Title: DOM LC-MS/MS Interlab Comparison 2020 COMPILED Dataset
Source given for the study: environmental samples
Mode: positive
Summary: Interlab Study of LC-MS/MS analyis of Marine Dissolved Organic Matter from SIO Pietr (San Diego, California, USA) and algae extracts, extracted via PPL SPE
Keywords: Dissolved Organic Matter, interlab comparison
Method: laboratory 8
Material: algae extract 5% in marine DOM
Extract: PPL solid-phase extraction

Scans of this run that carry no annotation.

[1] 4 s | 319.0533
57.0704 5
66.8834 4
138.9158 4
192.8640 5
220.8973 16
220.9157 17
220.9282 13
220.9389 14
220.9489 8
231.9951 100
241.0857 5
246.1113 5
250.0056 97
255.0106 61
256.0396 5
259.1335 6
267.7566 5
273.0213 26
273.1476 9
274.0757 5
278.0279 5
296.0704 8
301.1434 12
301.1776 5

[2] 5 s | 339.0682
79.8857 2
84.9602 59
93.1191 2
102.9706 14
112.1080 3
120.9810 5
215.1063 3
217.1808 19
217.1942 20
243.1017 4
261.1111 4
267.9884 2
279.9380 2
288.0572 29
293.1378 3
298.0416 15
306.0679 11
316.0524 100
317.2552 3
334.0628 30
339.0686 4

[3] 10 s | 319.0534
57.0705 4
64.9721 4
67.8840 4
85.0100 4
102.8641 3
114.1544 4
144.9879 4
185.1967 5
213.9848 5
216.1349 77
231.9948 100
250.0053 88
255.0108 39
257.3218 4
273.0212 16
296.0714 8
301.1430 4
303.8917 4
304.8411 4

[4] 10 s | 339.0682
78.0283 3
84.9602 65
95.8545 3
97.0738 3
102.9705 11
106.0410 3
120.9809 4
159.0119 3
161.9453 3
173.0981 3
196.0346 2
204.0426 2
208.9820 3
215.1067 3
270.0471 4
288.0575 17
298.0420 22
301.6809 6
306.0677 11
314.7437 3
316.0523 100
334.0631 26
339.0680 5

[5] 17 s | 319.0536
57.0706 8
57.0779 5
213.9846 8
231.9949 100
233.7814 5
250.0054 93
255.0108 48
259.1328 7
273.0216 19
282.2480 5
296.0703 7
301.1432 7

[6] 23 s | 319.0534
81.0639 6
105.0781 4
124.0392 5
195.9743 5
204.1061 5
213.9850 5
217.0956 17
217.1084 69
228.2415 5
231.9949 100
250.0055 79
255.0110 43
273.0211 9
301.1429 7
301.7027 6

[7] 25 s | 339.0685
66.9831 3
84.9602 69
95.1065 3
102.9706 13
120.9811 6
163.0761 3
175.0745 3
189.0440 3
219.7430 30
261.1112 4
268.9349 3
270.0471 4
286.0407 4
288.0574 27
298.0414 20
306.0676 11
315.8853 6
316.0523 100
334.0628 30

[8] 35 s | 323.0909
57.0707 2
74.0608 1
84.0450 1
84.9604 1
98.0605 1
116.0709 1
140.0165 5
146.0811 2
160.0969 3
162.0764 1
164.0920 1
178.1078 2
215.8135 2
215.8268 7
216.0176 10
234.0282 12
244.0125 18
248.0435 2
262.0230 24
270.0650 2
272.0802 8
274.0866 1
274.1285 2
282.0655 3
288.1443 3
290.0906 27
291.1554 1
300.0751 88
304.9266 2
305.1704 3
318.0856 100
323.0926 3

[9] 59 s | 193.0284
56.9655 2
59.0499 2
105.0703 2
107.9602 100
110.9757 15
125.9705 3
128.0194 2
128.9509 1
128.9860 42
129.0204 3
131.0177 1
131.0704 2
133.0650 1
133.1012 2
146.9613 1
146.9965 74
147.0804 2
147.1171 2
148.9879 1
149.0122 1
151.0753 1
151.9497 31
152.0016 3
161.0123 2
161.0283 3
164.9847 5
165.0070 9
165.0911 2
165.1274 1
169.9602 36
170.0125 8
170.0339 3
175.0757 2
175.1118 2
183.9758 2
193.0302 1

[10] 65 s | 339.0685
56.9655 2
70.0980 1
84.9603 67
94.0627 1
102.9707 15
103.0991 1
120.9811 8
162.1661 1
189.1366 1
218.9669 1
270.0472 3
288.0575 27
298.0418 22
306.0682 11
315.8862 4
316.0524 100
334.0630 25
339.0695 5

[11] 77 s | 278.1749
69.0343 1
85.0289 1
90.9482 1
98.0602 1
99.0442 1
131.9500 1
136.0752 1
144.9581 1
161.0714 1
169.9661 1
173.8731 1
173.9611 3
185.9608 2
187.9764 2
199.9765 2
201.9923 1
203.9715 2
213.9222 1
213.9844 2
214.7503 4
228.0240 1
231.9950 20
242.0998 1
245.9821 1
246.0964 1
246.1332 1
250.0056 15
255.0106 3
259.9978 1
273.0211 1
278.1748 100

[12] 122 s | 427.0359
140.0704 1
166.0499 1
168.0652 1
197.0556 1
199.0714 1
203.0787 1
209.0924 2
212.0549 2
212.0787 1
213.0869 2
213.1235 1
220.9025 1
220.9180 2
220.9323 1
220.9431 1
220.9529 1
223.0713 1
223.1073 1
225.0873 1
226.0706 1
237.0866 1
239.1023 2
240.1100 1
241.1185 2
244.0812 2
251.1026 1
253.1183 2
254.0893 1
257.0763 1
269.1130 37
271.1286 16
283.1285 2
285.1083 2
299.1233 5
300.1313 2
427.0357 100

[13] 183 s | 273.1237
81.0703 3
84.0816 3
93.0705 3
95.0860 4
109.0653 4
111.0443 3
123.0805 3
136.0617 8
137.0593 3
137.0652 3
149.0598 3
163.0758 3
167.0700 3
173.0961 3
185.0961 4
195.1017 3
199.1115 3
213.0763 4
213.0905 4
213.1271 3
217.1366 3
220.9012 8
220.9177 7
220.9292 6
220.9393 4
220.9486 4
227.1070 6
228.1019 6
237.1121 4
245.0805 3
245.1170 3
245.1299 3
255.0999 4
255.1357 3
256.0966 3
273.1235 100

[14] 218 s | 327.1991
141.0368 16
161.0962 14
165.0910 14
175.0755 17
182.0494 19
189.0910 21
193.0860 15
203.0703 21
203.1065 23
205.0861 16
208.0286 35
217.0866 22
220.9181 25
221.1172 14
231.1015 18
235.0962 25
245.1172 18
249.0753 15
249.1122 21
263.0905 25
263.1278 30
264.1229 16
267.0986 28
267.1340 24
281.1018 21
281.1161 20
291.0855 27
291.1212 28
292.1175 15
295.1296 39
309.0940 32
309.1129 15
309.1456 33
309.1882 22
310.1274 33
327.1963 100

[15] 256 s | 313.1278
58.0659 43
83.0498 28
119.0857 25
121.0649 26
123.0808 34
131.0856 25
147.0806 29
151.0756 35
161.0962 25
163.0757 33
167.0704 26
175.0754 48
177.0907 27
189.0910 53
193.0860 43
203.0704 34
203.1067 30
207.0651 27
207.1015 45
217.0858 53
221.0812 44
221.1172 26
235.0963 66
249.1122 62
249.1486 37
253.1068 44
253.1218 30
263.0914 46
267.1226 47
267.1388 36
277.1072 51
281.1001 33
295.0802 29
295.1158 79
295.1332 29
313.1252 100

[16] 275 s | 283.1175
105.0702 16
107.0859 18
119.0858 16
121.0652 20
123.0806 18
125.0598 16
135.0808 23
137.0962 16
149.0962 19
159.0805 17
163.0753 34
167.0704 18
177.0910 45
179.1069 16
181.0862 20
191.0702 35
191.1064 28
195.1016 17
205.0861 55
209.0807 24
219.1018 32
220.9143 29
223.0964 45
223.1096 17
233.0805 26
237.0759 19
237.1120 41
237.1272 16
247.0964 19
247.1327 18
251.0910 35
251.1036 22
255.1016 16
265.1075 54
265.1422 34
283.1152 100

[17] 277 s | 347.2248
69.0705 5
81.0705 6
83.0861 5
93.0703 5
95.0860 10
97.1017 5
105.0702 4
109.1015 6
119.0858 6
123.0806 5
140.1071 6
158.1176 14
159.1211 11
173.0958 5
176.1281 9
177.1313 6
189.1637 6
213.0913 4
217.1565 9
217.1698 5
227.1063 7
241.0853 5
241.1222 7
255.1013 5
255.1381 6
269.1154 5
273.1114 5
283.1325 7
287.0886 4
287.1256 6
301.1061 6
301.1430 9
315.0970 6
329.1382 9
329.2506 5
347.2244 100

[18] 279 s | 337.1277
145.1011 14
157.1011 16
159.0801 16
173.0961 15
175.0754 14
175.1114 14
185.0963 18
187.1115 15
189.0913 20
199.0753 14
199.1121 16
201.0912 16
203.0705 17
203.1066 25
213.0910 20
215.1070 18
217.0864 28
217.1223 17
227.1061 16
231.1015 30
231.1379 15
245.0802 16
245.0926 16
245.1165 28
249.1118 16
259.0959 30
263.0908 14
273.1114 30
273.1483 21
277.1047 29
291.1205 34
301.1434 19
305.1140 22
319.1141 45
319.1544 38
337.1262 100

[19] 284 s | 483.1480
83.0498 41
86.0970 40
97.0650 43
109.0652 45
213.0902 40
215.1070 52
259.0960 40
271.0967 43
285.1128 46
299.0908 50
313.1079 48
341.1031 47
341.1387 40
345.1334 41
355.1190 55
359.1127 75
359.1498 43
369.1336 48
373.0912 43
373.1283 57
377.1223 43
383.1127 48
387.1085 67
387.1449 43
391.1397 53
401.1252 40
401.1595 48
405.1190 73
405.1558 45
419.1343 57
433.1129 55
447.1308 46
447.1669 61
451.1707 69
465.1422 76
483.1534 100

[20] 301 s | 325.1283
145.1012 15
159.0805 24
161.0961 18
163.0752 19
173.0961 24
175.1120 15
177.0907 22
187.0753 22
191.0703 18
191.1069 24
201.0912 33
203.1068 22
205.0863 35
205.1225 19
215.0705 16
215.1072 15
219.1015 46
220.0473 20
229.0860 27
229.1224 18
233.0808 29
233.1176 29
247.0964 51
247.1328 16
251.0913 17
261.1117 36
261.1484 19
265.1070 51
275.0908 20
279.1227 48
289.1062 23
289.1434 23
293.0994 25
307.1164 51
307.1526 37
325.1269 100

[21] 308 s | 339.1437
159.0804 18
163.0753 18
173.0961 30
187.0752 19
189.0911 19
191.0706 18
191.1069 18
201.0911 35
205.0861 26
205.1223 18
215.1066 38
215.2434 37
215.2566 35
219.1017 38
229.0861 24
233.0808 26
233.1172 38
243.1016 35
247.0962 31
247.1331 30
257.1173 21
261.0762 18
261.1119 57
265.1067 23
275.0909 21
275.1277 45
279.1225 33
289.1064 31
293.1005 20
293.1380 45
303.1226 33
307.1176 25
321.0962 24
321.1318 58
321.1702 20
339.1399 100

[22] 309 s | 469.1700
83.0498 38
109.0652 48
201.0912 37
215.1070 47
217.0862 38
225.0916 37
229.0857 37
271.0966 43
273.1113 37
285.1124 41
299.1277 48
313.1066 53
313.1434 36
317.1015 37
327.1229 60
329.1383 37
331.1171 47
341.1022 45
345.1328 65
355.1172 49
359.1113 85
359.1485 44
373.0923 50
373.1277 80
387.1079 49
387.1437 52
391.1026 70
391.1368 90
401.1230 45
405.1183 55
405.1538 90
419.1343 100
433.1494 79
437.1524 37
451.1618 78
469.1671 67

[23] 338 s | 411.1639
109.0650 32
217.0859 41
227.1063 41
229.1217 30
231.1017 42
243.1023 38
245.1165 43
255.1012 31
259.0967 37
269.1165 31
273.1124 55
287.0912 36
287.1272 50
291.1216 41
301.1066 50
301.1430 34
305.1017 33
305.1382 35
315.1227 51
319.1160 51
329.1385 32
333.0962 44
333.1332 72
347.1112 44
347.1482 56
351.1061 34
351.1423 45
361.1277 72
365.1212 32
365.1592 59
375.1431 65
379.0988 35
379.1372 49
393.1180 37
393.1528 75
411.1628 100

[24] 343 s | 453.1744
109.0653 24
220.9221 37
227.1064 29
243.1016 25
255.1014 32
269.1169 32
283.1334 29
285.1122 24
287.1273 31
297.1115 29
311.1271 36
315.1214 35
329.1385 38
343.1173 39
343.1549 26
347.1124 26
347.1480 33
357.1327 47
361.1268 39
371.1131 26
371.1485 24
375.1059 28
375.1439 48
385.1286 28
389.1229 27
389.1586 39
393.1534 28
403.1393 43
407.1378 32
407.1702 31
417.1538 38
417.1915 24
421.1522 30
435.1296 28
435.1655 57
453.1736 100

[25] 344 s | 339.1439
109.0652 15
159.0805 19
161.0960 18
173.0961 24
177.0909 16
187.1114 18
189.0910 17
191.0701 17
191.1067 23
201.0909 25
203.1066 17
205.0860 22
205.1225 17
215.1067 31
219.1016 35
229.0861 24
229.1224 17
233.0809 18
233.1173 36
243.1015 24
247.0961 32
247.1329 20
261.1123 52
265.1059 20
275.1274 26
279.0869 16
279.1214 39
289.1065 31
293.1018 17
293.1372 29
303.1225 21
303.1588 19
307.1160 36
321.1327 52
321.1674 33
339.1413 100

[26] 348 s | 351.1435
157.1013 13
171.1168 11
173.0960 17
185.0959 11
187.1118 11
189.0914 15
199.1116 12
201.0905 13
203.1066 17
213.0910 16
216.8293 28
217.0859 15
217.1221 15
227.1064 20
229.1222 12
231.1015 26
241.1218 12
245.1171 30
255.1015 14
255.1374 11
259.0959 17
259.1327 17
273.1118 29
273.1482 13
277.1062 14
287.1273 23
287.1642 17
291.1217 33
301.1058 13
305.1379 30
315.1227 13
315.1587 17
319.1149 22
333.1322 38
333.1681 24
351.1413 100

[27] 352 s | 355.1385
109.0649 32
161.0962 33
173.0963 33
175.0752 44
177.0909 44
189.0911 47
203.0699 34
203.1066 33
205.1222 31
217.0860 57
217.1223 30
221.1171 41
231.1017 71
233.1170 29
235.0965 59
245.0806 52
245.1174 46
249.1122 65
259.0965 62
259.1325 37
263.0919 59
263.1270 48
277.1071 94
277.1427 48
281.1017 35
291.1223 54
295.1174 51
305.1018 68
309.1319 53
319.1180 34
319.1535 41
323.1119 88
323.1471 32
337.1271 70
337.1625 41
355.1366 100

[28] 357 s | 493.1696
99.0447 11
109.0651 10
173.0962 9
219.2244 28
219.2379 15
267.1378 10
269.1174 9
281.1174 10
283.1334 9
295.1328 10
299.1274 10
311.1280 11
323.1295 9
327.1224 10
355.1183 15
369.1337 12
383.1497 14
397.1284 14
397.1636 13
401.1605 14
411.1434 11
415.1392 17
415.1738 9
429.1219 10
429.1552 19
429.1906 11
433.1506 13
443.1363 14
443.1702 9
447.1661 13
447.2033 12
457.1859 13
461.1483 14
475.1600 18
475.1982 19
493.1684 100

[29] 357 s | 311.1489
107.0495 23
121.0650 18
149.0598 36
149.0966 18
159.0802 20
163.0754 21
167.0703 32
173.0962 25
177.0910 27
181.0860 21
187.1119 20
191.0703 25
191.1066 36
201.0911 23
205.0860 39
205.1223 31
215.0276 24
215.0409 55
215.1067 26
219.0653 21
219.1017 37
233.0812 31
233.1173 48
247.0964 34
247.1328 22
251.0913 28
251.1277 29
261.0761 20
261.1120 36
265.1070 23
265.1434 31
275.1271 22
279.0853 20
279.1226 44
293.1378 56
311.1475 100

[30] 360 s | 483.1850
93.0703 37
227.1066 36
239.1068 33
243.1019 37
267.1018 32
285.1113 41
299.0911 40
299.1278 40
301.1065 34
313.1075 35
317.1023 33
327.1230 47
331.1180 39
341.1393 41
345.1329 35
355.1181 36
359.1122 41
359.1479 69
373.1273 62
377.1227 36
387.1076 53
387.1442 71
391.1022 36
391.1391 53
401.1225 51
401.1598 46
405.1180 42
405.1545 57
415.1393 58
419.1342 46
433.1501 40
447.1653 33
451.1650 41
465.1401 33
465.1769 52
483.1817 100

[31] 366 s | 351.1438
175.1117 10
185.0958 11
187.1120 10
189.0912 11
199.1117 11
201.1273 10
203.1070 12
213.0911 14
213.1273 12
215.1071 11
217.0858 13
217.1223 15
227.1065 15
229.1224 10
231.1017 21
231.1378 13
241.1224 11
245.1172 24
255.1018 10
259.0967 15
259.1330 16
273.1123 30
273.1484 15
277.1069 12
287.1271 18
287.1645 12
291.1220 25
301.1068 15
305.1381 24
305.1742 13
315.1231 11
315.1586 14
319.1164 21
333.1329 31
333.1690 26
351.1419 100

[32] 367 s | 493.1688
133.1015 9
167.0703 9
267.1016 8
281.1170 8
295.0975 9
295.1326 9
297.1114 9
313.1441 8
323.1275 8
337.1066 9
337.1432 9
355.1533 8
369.1335 8
369.1703 12
373.1281 9
383.1112 8
383.1492 12
387.1442 9
397.1292 8
397.1647 13
401.1600 8
411.1813 8
415.1389 19
415.1758 12
429.1560 12
429.1910 10
433.1857 11
443.1708 9
447.2006 9
457.1484 10
457.1841 8
461.1443 11
461.1830 10
475.1592 19
475.1978 19
493.1685 100

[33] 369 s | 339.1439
119.0858 15
159.0804 16
173.0962 25
175.1119 15
177.0910 22
187.0751 16
187.1117 17
189.0910 15
191.1065 22
201.0908 26
205.0865 20
205.1223 20
215.1067 26
218.1611 23
219.1016 39
229.0856 22
229.1222 16
233.0813 17
233.1172 39
243.1016 23
247.0962 29
247.1330 17
261.0764 16
261.1120 41
265.1071 18
275.1276 21
275.1637 15
279.1228 46
289.1068 28
293.1367 35
303.1223 15
303.1588 16
307.1161 37
321.1322 40
321.1682 31
339.1405 100

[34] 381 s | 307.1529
83.0498 9
123.0806 5
145.1011 5
159.0804 6
159.1170 5
173.0962 8
175.1119 5
177.0908 5
187.0755 6
187.1119 9
201.0910 9
201.1275 7
203.1064 4
205.1222 6
215.1067 8
216.8324 12
219.1018 6
219.1381 5
223.0964 4
229.0860 6
229.1225 8
233.0814 5
233.1174 8
243.1017 5
243.1380 6
247.0964 11
247.1328 11
257.1167 6
261.1122 8
261.1484 10
275.0906 6
275.1268 9
289.1060 7
289.1431 13
289.1796 6
307.1518 100

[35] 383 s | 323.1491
107.0859 13
109.0651 13
145.1011 15
157.1010 14
159.1169 15
161.0959 13
171.1168 14
175.0752 17
175.1116 18
185.0961 19
189.0909 25
199.1117 15
203.0707 18
203.1066 35
213.0909 14
217.0860 24
217.1224 31
221.1173 13
227.1066 17
231.1017 30
231.1379 17
235.1334 13
245.1171 39
249.1123 27
259.1330 25
263.0923 19
263.1278 39
273.1117 23
277.1070 14
277.1433 25
287.1278 17
287.1634 15
291.1213 32
305.1380 46
305.1746 18
323.1468 100

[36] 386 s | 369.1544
121.0649 28
173.0960 28
185.0960 39
187.1119 32
189.0909 55
203.1065 47
213.0909 35
215.1069 33
217.0859 50
217.1219 34
227.1066 32
231.1017 91
235.0973 33
241.0854 29
245.1169 68
249.1125 52
259.0965 70
259.1328 33
263.1279 51
273.1125 47
273.1476 29
277.1071 76
277.1430 31
287.1275 29
291.1223 100
291.1590 32
295.1171 33
305.1017 39
305.1371 48
309.1315 50
319.1170 67
323.1476 55
333.1690 29
337.1270 75
351.1427 86
351.1798 29

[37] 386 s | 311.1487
119.0858 23
121.0648 18
121.1015 19
135.0805 20
145.1012 19
149.0598 20
149.0960 20
163.0754 26
173.0961 28
177.0909 29
187.1121 26
191.0703 32
191.1065 37
201.0911 18
205.0859 34
205.1222 37
215.1070 23
215.8567 52
215.8701 19
219.0653 25
219.1015 42
223.0973 18
233.0811 24
233.1172 61
237.1120 23
247.1334 29
251.0911 35
251.1276 48
261.1122 48
265.1067 24
265.1433 32
275.1277 25
279.0858 23
279.1227 60
293.1378 64
311.1477 100

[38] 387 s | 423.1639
201.0912 10
213.0908 10
215.1063 12
239.1067 12
243.1018 14
257.1174 12
271.0971 15
271.1322 11
285.1122 16
299.0912 11
299.1279 19
303.1217 15
313.1071 14
313.1432 10
317.1394 11
327.1232 19
327.1585 14
331.1173 16
331.1537 13
341.1377 13
345.1326 22
345.1692 14
349.1268 12
359.1122 10
359.1484 19
359.1848 15
363.1434 22
373.1280 19
373.1643 11
377.1579 19
387.1428 13
387.1798 12
391.1388 27
405.1544 27
405.1907 18
423.1630 100

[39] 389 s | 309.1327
109.0653 11
123.0806 11
145.1013 11
147.0804 12
157.1010 11
159.1169 12
161.0961 13
175.0753 16
175.1120 11
185.0960 11
187.1119 10
189.0911 20
203.1066 25
207.1020 12
217.0859 21
217.1222 17
221.0809 10
221.1172 12
231.1016 30
231.1381 18
235.0966 16
235.1327 11
245.1171 15
245.1534 10
249.1124 33
249.1483 14
259.0960 13
259.1330 18
263.1277 23
263.1643 12
273.1490 12
277.1065 26
277.1429 23
291.1224 24
291.1588 28
309.1317 100

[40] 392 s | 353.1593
159.1169 19
173.0963 26
187.1120 27
189.0910 20
191.1068 21
201.0910 27
205.0861 20
205.1223 23
215.1064 33
216.1547 40
216.1679 19
219.1016 30
229.0861 21
229.1225 32
233.0808 19
233.1173 36
243.1015 30
247.0973 24
247.1329 35
257.1175 27
261.1122 40
261.1484 17
275.0918 22
275.1278 53
279.1217 27
289.1074 21
289.1430 30
293.1008 20
293.1376 38
303.1225 36
307.1531 33
317.1382 23
321.1318 43
335.1481 56
335.1835 20
353.1573 100
